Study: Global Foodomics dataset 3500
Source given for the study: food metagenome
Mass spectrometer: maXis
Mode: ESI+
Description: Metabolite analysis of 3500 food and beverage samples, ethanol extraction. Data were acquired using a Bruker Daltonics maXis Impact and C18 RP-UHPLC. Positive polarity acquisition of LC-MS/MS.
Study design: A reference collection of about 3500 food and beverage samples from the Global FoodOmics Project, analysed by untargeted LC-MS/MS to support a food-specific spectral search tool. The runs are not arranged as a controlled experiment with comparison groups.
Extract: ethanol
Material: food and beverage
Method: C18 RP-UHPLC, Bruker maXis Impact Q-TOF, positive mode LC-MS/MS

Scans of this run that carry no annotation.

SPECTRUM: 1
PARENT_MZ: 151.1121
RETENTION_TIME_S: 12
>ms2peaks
66.020 : 9
68.984 : 100
69.984 : 16
70.981 : 12
82.015 : 12
86.994 : 63
87.995 : 12
88.991 : 5
96.989 : 50
97.991 : 7
105.004 : 28
106.006 : 5
110.010 : 73
111.011 : 13
128.020 : 35
129.024 : 4
$$$$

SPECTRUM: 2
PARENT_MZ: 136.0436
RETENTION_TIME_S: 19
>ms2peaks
65.041 : 4
91.056 : 16
92.026 : 23
92.051 : 13
94.042 : 7
94.065 : 8
107.049 : 7
109.051 : 5
119.036 : 100
120.038 : 12
$$$$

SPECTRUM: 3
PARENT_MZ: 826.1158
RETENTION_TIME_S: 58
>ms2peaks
188.072 : 35
189.075 : 5
205.099 : 10
622.029 : 100
623.035 : 16
$$$$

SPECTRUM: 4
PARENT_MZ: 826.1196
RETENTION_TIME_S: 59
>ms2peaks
188.071 : 31
205.098 : 15
209.080 : 6
622.027 : 100
623.029 : 18
644.012 : 5
$$$$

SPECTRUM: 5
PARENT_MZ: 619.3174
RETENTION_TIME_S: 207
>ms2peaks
125.993 : 5
289.946 : 6
290.928 : 4
331.955 : 13
351.961 : 9
353.958 : 6
373.968 : 5
393.971 : 23
395.969 : 4
413.978 : 15
415.972 : 14
455.987 : 18
457.983 : 8
475.995 : 23
477.991 : 37
540.007 : 100
541.010 : 8
558.018 : 31
$$$$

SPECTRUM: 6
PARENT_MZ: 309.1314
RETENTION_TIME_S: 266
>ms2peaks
92.051 : 25
108.045 : 44
139.007 : 4
154.062 : 13
155.069 : 5
156.013 : 45
156.077 : 100
173.060 : 11
218.026 : 9
230.080 : 9
245.107 : 10
$$$$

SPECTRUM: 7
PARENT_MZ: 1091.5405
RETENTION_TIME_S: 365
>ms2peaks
113.060 : 2
115.076 : 2
123.042 : 2
123.081 : 2
130.051 : 1
137.057 : 2
138.057 : 2
144.066 : 2
145.051 : 2
181.088 : 3
197.079 : 2
211.094 : 3
267.126 : 2
331.098 : 1
366.143 : 2
367.165 : 1
403.183 : 3
423.357 : 2
424.370 : 2
445.142 : 2
507.131 : 14
508.131 : 2
585.290 : 2
622.030 : 2
629.308 : 2
661.369 : 1
1089.555 : 2
1091.536 : 100
$$$$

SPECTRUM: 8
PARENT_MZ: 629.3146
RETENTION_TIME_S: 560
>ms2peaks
99.046 : 24
109.101 : 21
123.043 : 81
123.082 : 31
137.059 : 51
179.070 : 25
181.083 : 32
193.085 : 29
195.099 : 33
197.079 : 34
209.080 : 40
211.096 : 25
223.095 : 27
235.131 : 23
237.111 : 43
253.105 : 24
255.120 : 26
295.152 : 26
309.167 : 22
311.150 : 25
313.163 : 30
323.146 : 26
325.162 : 35
329.158 : 100
341.157 : 49
367.170 : 22
369.153 : 21
627.306 : 27
$$$$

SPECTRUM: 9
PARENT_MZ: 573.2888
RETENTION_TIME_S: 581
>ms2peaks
99.045 : 21
123.043 : 100
123.082 : 34
137.058 : 66
139.077 : 29
179.069 : 23
181.086 : 82
183.063 : 28
195.100 : 54
197.080 : 59
209.079 : 43
211.096 : 32
237.111 : 42
251.127 : 26
253.142 : 29
255.121 : 72
267.123 : 27
269.135 : 26
283.118 : 24
295.152 : 21
311.146 : 27
313.163 : 33
323.146 : 31
327.142 : 29
329.159 : 91
515.443 : 25
571.307 : 21
571.467 : 70
$$$$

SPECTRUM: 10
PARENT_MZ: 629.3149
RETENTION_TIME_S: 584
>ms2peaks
97.067 : 28
123.043 : 80
123.081 : 36
137.058 : 71
139.075 : 24
179.106 : 28
181.084 : 63
183.066 : 48
193.084 : 27
195.101 : 43
197.080 : 65
209.079 : 57
211.095 : 25
223.096 : 30
237.111 : 40
255.117 : 40
295.154 : 31
309.138 : 31
311.150 : 36
313.164 : 42
323.148 : 46
325.164 : 43
329.158 : 100
341.156 : 47
355.172 : 24
367.175 : 29
369.191 : 30
627.495 : 35
$$$$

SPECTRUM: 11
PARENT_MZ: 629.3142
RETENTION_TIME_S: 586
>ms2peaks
121.064 : 23
123.043 : 68
123.082 : 48
137.059 : 46
181.085 : 50
183.064 : 38
193.084 : 34
195.100 : 35
197.080 : 74
209.080 : 61
211.096 : 24
237.110 : 36
251.128 : 25
253.108 : 27
255.122 : 65
267.122 : 22
293.136 : 24
295.154 : 23
311.148 : 29
313.165 : 27
323.146 : 37
325.162 : 35
329.159 : 100
341.160 : 35
367.173 : 22
385.182 : 26
627.491 : 24
629.317 : 24
$$$$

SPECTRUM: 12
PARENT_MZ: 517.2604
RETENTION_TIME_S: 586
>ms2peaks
95.086 : 16
97.066 : 32
109.102 : 13
123.043 : 41
123.081 : 27
137.061 : 13
137.096 : 17
139.075 : 11
177.093 : 12
179.106 : 11
181.085 : 39
181.124 : 9
183.062 : 19
195.100 : 22
197.081 : 30
209.079 : 9
237.113 : 18
251.126 : 12
255.121 : 30
267.122 : 9
271.114 : 12
283.117 : 10
311.149 : 18
329.157 : 11
515.284 : 10
515.363 : 16
515.443 : 100
517.263 : 12
$$$$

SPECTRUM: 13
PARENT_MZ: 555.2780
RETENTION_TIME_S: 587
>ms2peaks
109.102 : 31
123.042 : 100
123.082 : 63
123.117 : 40
137.059 : 31
165.091 : 37
179.069 : 45
181.085 : 70
193.086 : 28
195.100 : 46
197.079 : 37
209.078 : 46
221.118 : 22
223.097 : 33
237.112 : 51
253.107 : 37
255.124 : 24
269.137 : 26
295.116 : 26
295.153 : 59
309.134 : 28
309.165 : 33
311.149 : 27
313.166 : 30
329.158 : 25
365.197 : 23
553.269 : 30
555.275 : 27
$$$$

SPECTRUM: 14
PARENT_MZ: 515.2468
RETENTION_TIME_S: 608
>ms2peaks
97.065 : 24
113.061 : 21
123.043 : 100
123.082 : 45
123.118 : 25
124.087 : 27
137.058 : 54
139.076 : 29
151.113 : 24
165.053 : 27
177.091 : 25
179.067 : 21
181.084 : 42
183.064 : 23
195.100 : 28
197.079 : 38
209.079 : 34
211.096 : 21
223.096 : 30
237.110 : 57
251.128 : 27
253.106 : 22
253.141 : 33
255.122 : 61
256.264 : 31
267.122 : 34
311.145 : 21
459.415 : 21
$$$$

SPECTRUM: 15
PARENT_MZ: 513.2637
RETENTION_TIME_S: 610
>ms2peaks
95.087 : 45
121.065 : 27
121.101 : 27
123.043 : 100
123.081 : 45
137.058 : 45
153.054 : 26
153.093 : 31
179.070 : 28
179.106 : 39
181.085 : 77
183.064 : 26
193.084 : 35
195.100 : 60
197.080 : 43
209.079 : 63
211.095 : 24
223.096 : 30
235.131 : 26
237.111 : 46
251.127 : 34
253.105 : 30
255.120 : 29
256.265 : 42
267.122 : 48
293.169 : 26
381.186 : 25
511.252 : 26
$$$$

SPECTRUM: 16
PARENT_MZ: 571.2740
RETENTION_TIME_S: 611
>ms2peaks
97.066 : 50
99.046 : 29
121.065 : 26
123.044 : 95
123.081 : 68
137.059 : 49
177.090 : 28
179.070 : 27
181.084 : 71
183.064 : 39
193.085 : 44
195.101 : 68
197.079 : 80
209.081 : 54
211.097 : 29
223.095 : 35
235.131 : 26
237.111 : 53
239.091 : 32
253.105 : 49
255.122 : 61
267.122 : 36
297.133 : 28
311.145 : 45
313.161 : 55
323.147 : 35
329.156 : 100
569.299 : 39
$$$$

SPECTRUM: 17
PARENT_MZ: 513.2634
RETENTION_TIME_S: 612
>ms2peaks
97.065 : 42
109.066 : 31
121.064 : 38
123.043 : 99
123.081 : 100
137.060 : 41
137.096 : 32
139.077 : 48
179.068 : 31
181.084 : 70
193.086 : 58
195.101 : 37
197.080 : 51
209.081 : 77
223.096 : 37
237.111 : 39
251.126 : 32
253.104 : 31
255.122 : 42
256.263 : 39
265.141 : 33
267.120 : 56
283.265 : 34
295.152 : 36
323.149 : 40
325.164 : 32
511.251 : 48
513.269 : 35
$$$$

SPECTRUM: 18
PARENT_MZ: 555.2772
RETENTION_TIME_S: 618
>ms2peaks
97.066 : 33
113.060 : 37
121.104 : 29
123.042 : 100
123.082 : 67
124.088 : 31
137.058 : 71
165.092 : 29
179.106 : 31
181.084 : 69
193.084 : 34
195.100 : 59
207.099 : 26
209.081 : 40
221.119 : 29
223.095 : 43
237.113 : 65
251.127 : 36
253.138 : 27
255.124 : 38
267.122 : 29
295.152 : 48
309.127 : 30
311.152 : 25
329.158 : 28
351.182 : 25
553.296 : 26
555.275 : 37
$$$$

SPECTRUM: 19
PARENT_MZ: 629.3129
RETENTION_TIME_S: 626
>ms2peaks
97.066 : 40
123.044 : 81
123.081 : 51
124.087 : 36
137.059 : 51
138.065 : 22
139.074 : 26
169.087 : 24
179.107 : 29
181.084 : 62
183.064 : 36
193.084 : 32
195.101 : 50
197.080 : 52
209.080 : 31
223.095 : 25
237.108 : 33
253.141 : 25
255.122 : 59
309.132 : 24
311.147 : 29
313.161 : 50
323.149 : 36
325.163 : 34
327.141 : 26
329.158 : 100
341.158 : 40
627.532 : 94
$$$$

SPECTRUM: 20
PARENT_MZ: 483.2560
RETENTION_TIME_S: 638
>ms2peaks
97.066 : 20
109.102 : 19
111.082 : 19
121.065 : 25
123.044 : 36
123.081 : 51
124.088 : 100
137.058 : 21
137.097 : 22
139.076 : 23
163.074 : 25
179.071 : 19
181.085 : 45
183.064 : 17
191.109 : 20
193.085 : 37
195.098 : 18
209.079 : 22
235.129 : 27
237.111 : 53
251.127 : 24
255.121 : 36
267.121 : 27
277.144 : 24
295.155 : 21
351.176 : 18
481.238 : 24
483.257 : 34
$$$$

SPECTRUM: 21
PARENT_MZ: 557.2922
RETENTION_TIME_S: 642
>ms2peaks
97.066 : 29
99.045 : 29
109.102 : 26
121.102 : 27
123.043 : 100
123.081 : 77
124.088 : 44
137.059 : 38
137.097 : 28
139.077 : 32
163.074 : 25
177.091 : 30
179.067 : 28
179.106 : 32
181.085 : 54
193.085 : 28
195.100 : 51
197.079 : 44
209.078 : 28
237.112 : 33
255.121 : 59
267.122 : 30
295.116 : 25
295.157 : 25
311.146 : 31
313.164 : 33
329.160 : 28
557.294 : 26
$$$$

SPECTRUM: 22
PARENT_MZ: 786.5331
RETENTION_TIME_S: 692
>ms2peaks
123.044 : 6
123.083 : 4
124.088 : 100
125.091 : 7
181.085 : 5
195.101 : 7
197.079 : 5
387.198 : 6
439.204 : 6
495.267 : 27
496.270 : 11
551.329 : 37
552.333 : 18
607.389 : 46
608.396 : 18
609.397 : 5
663.454 : 36
664.457 : 19
$$$$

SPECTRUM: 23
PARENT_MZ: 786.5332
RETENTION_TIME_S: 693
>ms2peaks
123.042 : 6
123.082 : 7
124.088 : 100
125.090 : 9
195.100 : 5
197.081 : 4
253.105 : 5
255.121 : 4
295.152 : 4
385.182 : 5
439.204 : 6
495.265 : 33
496.270 : 8
551.330 : 38
552.332 : 17
607.393 : 37
608.393 : 17
663.451 : 31
664.456 : 19
$$$$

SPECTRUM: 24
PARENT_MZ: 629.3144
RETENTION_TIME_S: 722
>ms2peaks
97.066 : 20
123.043 : 56
123.081 : 20
124.089 : 17
137.059 : 22
139.077 : 17
155.109 : 14
181.085 : 25
183.065 : 21
191.068 : 16
195.098 : 18
197.080 : 28
209.079 : 27
237.112 : 23
255.122 : 53
256.126 : 13
267.120 : 13
269.135 : 14
311.148 : 18
313.162 : 17
323.147 : 20
325.164 : 26
327.146 : 18
329.158 : 100
341.161 : 15
343.173 : 15
369.189 : 21
629.314 : 14
$$$$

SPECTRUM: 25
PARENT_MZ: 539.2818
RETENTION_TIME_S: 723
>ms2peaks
97.067 : 5
99.044 : 4
123.043 : 7
123.081 : 10
124.088 : 9
179.070 : 4
179.106 : 4
181.084 : 8
193.087 : 5
195.100 : 4
209.079 : 9
221.116 : 5
223.093 : 5
235.132 : 7
251.128 : 5
253.104 : 5
279.118 : 6
281.297 : 20
282.281 : 100
283.285 : 22
284.291 : 5
293.138 : 7
295.116 : 5
295.152 : 6
299.309 : 23
300.309 : 5
309.140 : 4
537.266 : 7
$$$$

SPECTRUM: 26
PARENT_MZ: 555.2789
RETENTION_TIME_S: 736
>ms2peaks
123.043 : 100
123.081 : 29
137.059 : 37
179.071 : 23
179.105 : 42
181.085 : 81
183.063 : 29
195.099 : 27
197.079 : 35
209.081 : 38
211.096 : 32
223.096 : 38
235.132 : 39
237.113 : 68
251.125 : 25
253.105 : 24
255.120 : 40
267.121 : 33
279.122 : 25
293.133 : 24
295.154 : 38
307.153 : 21
309.167 : 29
311.148 : 32
313.164 : 35
329.157 : 23
553.260 : 21
555.281 : 37
$$$$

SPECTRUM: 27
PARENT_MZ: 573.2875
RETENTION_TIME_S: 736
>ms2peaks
123.042 : 100
137.058 : 37
138.066 : 20
179.069 : 24
179.106 : 27
181.084 : 68
183.061 : 23
195.102 : 30
197.078 : 49
209.079 : 38
221.113 : 30
223.096 : 29
237.111 : 44
251.127 : 26
253.105 : 38
253.144 : 21
255.122 : 74
267.122 : 36
271.113 : 21
283.119 : 22
311.147 : 39
313.163 : 44
325.161 : 28
329.158 : 87
330.163 : 28
571.269 : 21
571.308 : 24
573.294 : 35
$$$$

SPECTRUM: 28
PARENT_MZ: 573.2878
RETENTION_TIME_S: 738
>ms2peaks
123.043 : 83
124.088 : 17
137.059 : 42
139.075 : 17
179.070 : 33
181.085 : 57
183.062 : 24
193.083 : 20
195.099 : 45
197.081 : 58
209.079 : 36
211.096 : 23
221.116 : 22
223.094 : 25
237.109 : 33
251.129 : 27
253.143 : 23
255.122 : 68
267.119 : 33
269.139 : 28
279.122 : 31
295.153 : 24
313.165 : 48
325.166 : 19
329.158 : 100
341.159 : 20
571.271 : 31
571.312 : 22
$$$$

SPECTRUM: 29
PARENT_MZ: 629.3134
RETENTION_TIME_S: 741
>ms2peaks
123.042 : 51
137.059 : 32
165.055 : 14
177.092 : 13
181.084 : 40
193.085 : 15
195.101 : 15
197.081 : 25
209.079 : 26
211.095 : 18
223.097 : 17
237.110 : 25
253.144 : 20
255.121 : 39
267.122 : 17
295.154 : 18
309.164 : 16
311.148 : 16
313.163 : 31
323.146 : 31
325.127 : 15
325.164 : 28
327.142 : 13
329.159 : 100
330.160 : 14
341.160 : 29
627.309 : 14
629.311 : 16
$$$$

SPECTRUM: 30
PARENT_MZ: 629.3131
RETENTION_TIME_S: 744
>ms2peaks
123.043 : 47
137.059 : 16
179.068 : 17
181.084 : 39
183.063 : 20
193.084 : 17
195.100 : 25
197.078 : 20
209.079 : 24
221.117 : 16
237.110 : 24
253.103 : 15
255.120 : 32
267.123 : 16
269.138 : 16
295.155 : 26
309.166 : 17
311.148 : 35
313.164 : 33
323.147 : 24
325.162 : 39
327.141 : 15
329.158 : 100
330.161 : 16
341.159 : 21
369.191 : 15
385.185 : 17
629.308 : 15
$$$$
